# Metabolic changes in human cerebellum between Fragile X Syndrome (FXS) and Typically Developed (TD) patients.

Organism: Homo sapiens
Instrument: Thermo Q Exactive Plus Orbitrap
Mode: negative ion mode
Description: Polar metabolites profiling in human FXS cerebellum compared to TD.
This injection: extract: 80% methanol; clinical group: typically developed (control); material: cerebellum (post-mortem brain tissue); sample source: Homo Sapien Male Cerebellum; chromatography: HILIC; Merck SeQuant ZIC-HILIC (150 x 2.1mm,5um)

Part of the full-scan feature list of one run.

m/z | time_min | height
147.067 | 12.38 | 3.2e4
334.797 | 12.38 | 2.4e4
138.019 | 12.38 | 2.0e4
97.028 | 12.40 | 3.5e4
201.906 | 12.42 | 4.4e4
116.932 | 12.42 | 3.3e4
225.089 | 12.42 | 2.4e4
191.019 | 12.42 | 2.4e4
184.062 | 12.42 | 2.3e4
115.039 | 12.45 | 2.0e5
143.070 | 12.45 | 1.5e5
116.923 | 12.45 | 3.4e4
99.044 | 12.45 | 2.2e4
93.008 | 12.45 | 2.1e4
123.044 | 12.47 | 1.2e5
185.090 | 12.47 | 4.1e4
164.954 | 12.47 | 2.3e4
136.039 | 12.47 | 2.2e4
240.871 | 12.50 | 1.7e5
230.151 | 12.50 | 1.2e5
164.895 | 12.50 | 6.2e4
236.870 | 12.50 | 6.1e4
263.019 | 12.50 | 4.3e4
219.992 | 12.50 | 2.8e4
127.039 | 12.50 | 2.1e4
238.870 | 12.50 | 1.1e5
355.188 | 12.50 | 2.1e4
242.873 | 12.52 | 7.2e4
239.871 | 12.52 | 6.6e4
230.076 | 12.52 | 2.6e4
265.057 | 12.52 | 2.4e4
303.011 | 12.52 | 2.2e4
234.872 | 12.55 | 1.0e5
219.028 | 12.55 | 3.2e4
141.055 | 12.55 | 2.4e4
150.001 | 12.55 | 2.3e4
220.101 | 12.55 | 2.0e4
237.871 | 12.55 | 1.0e5
170.996 | 12.57 | 3.4e4
116.923 | 12.57 | 3.2e4
131.035 | 12.62 | 1.3e5
186.078 | 12.62 | 7.4e4
107.024 | 12.62 | 7.4e4
118.040 | 12.62 | 7.4e4
149.046 | 12.62 | 5.4e4
136.918 | 12.62 | 4.3e4
200.093 | 12.62 | 3.7e4
152.046 | 12.62 | 3.5e4
116.933 | 12.62 | 3.3e4
225.089 | 12.62 | 2.9e4
178.933 | 12.62 | 2.7e4
133.040 | 12.62 | 2.5e4
139.050 | 12.62 | 2.2e4
84.008 | 12.64 | 1.9e5
143.915 | 12.64 | 1.7e5
143.070 | 12.64 | 1.3e5
136.051 | 12.64 | 1.2e5
91.029 | 12.64 | 1.1e5
130.040 | 12.64 | 7.8e4
150.066 | 12.64 | 7.7e4
189.078 | 12.64 | 6.9e4
202.073 | 12.64 | 4.4e4
108.019 | 12.64 | 4.3e4
172.062 | 12.64 | 4.3e4
133.013 | 12.64 | 4.1e4
201.077 | 12.64 | 3.8e4
109.941 | 12.64 | 3.6e4
146.035 | 12.64 | 3.2e4
123.019 | 12.64 | 2.4e4
166.061 | 12.64 | 2.4e4
94.992 | 12.67 | 1.1e5
162.959 | 12.67 | 5.0e4
146.071 | 12.67 | 3.3e4
200.173 | 12.67 | 2.6e4
122.032 | 12.69 | 2.7e4
188.939 | 12.69 | 2.3e4
143.070 | 12.71 | 1.3e5
116.931 | 12.71 | 3.6e4
174.916 | 12.71 | 2.0e4
217.854 | 12.74 | 2.3e4
97.028 | 12.76 | 3.1e4
172.894 | 12.79 | 2.2e4
302.052 | 12.81 | 1.6e5
364.027 | 12.81 | 2.5e4
216.051 | 12.81 | 2.4e4
140.965 | 12.81 | 2.1e4
152.071 | 12.81 | 2.0e4
342.045 | 12.82 | 8.1e4
240.051 | 12.82 | 2.1e4
143.070 | 12.84 | 1.2e5
159.527 | 12.84 | 5.5e4
116.923 | 12.84 | 3.2e4
419.988 | 12.84 | 2.1e4
114.950 | 12.84 | 2.1e4
150.066 | 12.86 | 5.3e4
214.072 | 12.86 | 3.1e4
134.071 | 12.86 | 2.4e4
99.044 | 12.86 | 2.1e4
138.066 | 12.88 | 4.4e4
100.003 | 12.88 | 2.6e4
